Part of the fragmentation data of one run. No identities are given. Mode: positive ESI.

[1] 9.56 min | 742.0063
#mz;Height
199.170;100
200.173;14
255.230;11
333.185;5
377.216;6
401.230;4
739.023;5
742.007;70

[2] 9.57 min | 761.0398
#mz;Height
115.077;11
123.116;14
175.132;12
199.170;100
200.173;13
255.226;11
283.263;16
359.209;11
369.266;11
447.280;11
483.368;12
757.543;21
757.585;11
758.557;26

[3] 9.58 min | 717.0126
#mz;Height
199.170;100
200.174;14
333.191;5
377.217;4

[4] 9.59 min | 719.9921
#mz;Height
177.111;5
199.169;100
200.174;17
201.173;5
255.232;29
283.264;11
289.167;6
333.189;10
377.215;8
719.992;71

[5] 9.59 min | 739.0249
#mz;Height
199.169;100
200.172;11
203.123;11
255.231;28
269.252;12
283.263;18
333.185;11
361.229;11
401.227;18
569.373;12
735.459;14
736.962;11
737.502;14
739.018;15

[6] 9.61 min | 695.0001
#mz;Height
199.170;100
200.173;15
283.263;4
333.188;4

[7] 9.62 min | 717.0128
#mz;Height
155.141;10
199.169;100
200.172;19
255.232;20
283.265;13
333.187;15
403.242;11
404.247;8
429.264;11
431.272;9
433.294;9
713.529;9
714.533;10
715.434;10

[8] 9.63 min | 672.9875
#mz;Height
89.059;4
199.169;100
200.173;18
333.189;5

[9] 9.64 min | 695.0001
#mz;Height
117.092;5
133.086;6
159.095;5
177.113;5
199.169;100
200.173;19
243.162;4
255.231;23
283.260;11
333.188;4
377.219;7
691.462;4
691.519;5
695.008;4

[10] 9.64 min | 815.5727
#mz;Height
115.110;5
117.091;3
171.138;4
172.143;4
173.155;13
174.158;3
214.153;4
231.195;5
289.239;3
311.219;3
371.240;4
387.270;3
813.600;11
815.573;100

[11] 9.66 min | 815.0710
#mz;Height
115.112;5
117.091;2
171.137;1
173.154;14
174.159;2
185.133;3
214.156;2
231.196;4
289.238;1
369.261;1
371.240;2
387.272;2
429.283;2
815.072;100

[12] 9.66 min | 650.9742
#mz;Height
133.086;6
199.169;100
200.172;15

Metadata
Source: Homo sapiens
Mass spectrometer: maXis
Side: Left
Extract: methanol 100%
Clinical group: transplant recipients, chronic illness
Time: clinic visit
Material: face skin swab
Method: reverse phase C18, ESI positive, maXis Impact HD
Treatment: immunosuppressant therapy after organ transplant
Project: ImmunosuppressantStudy Skin mzXML PUBLIC
Accession: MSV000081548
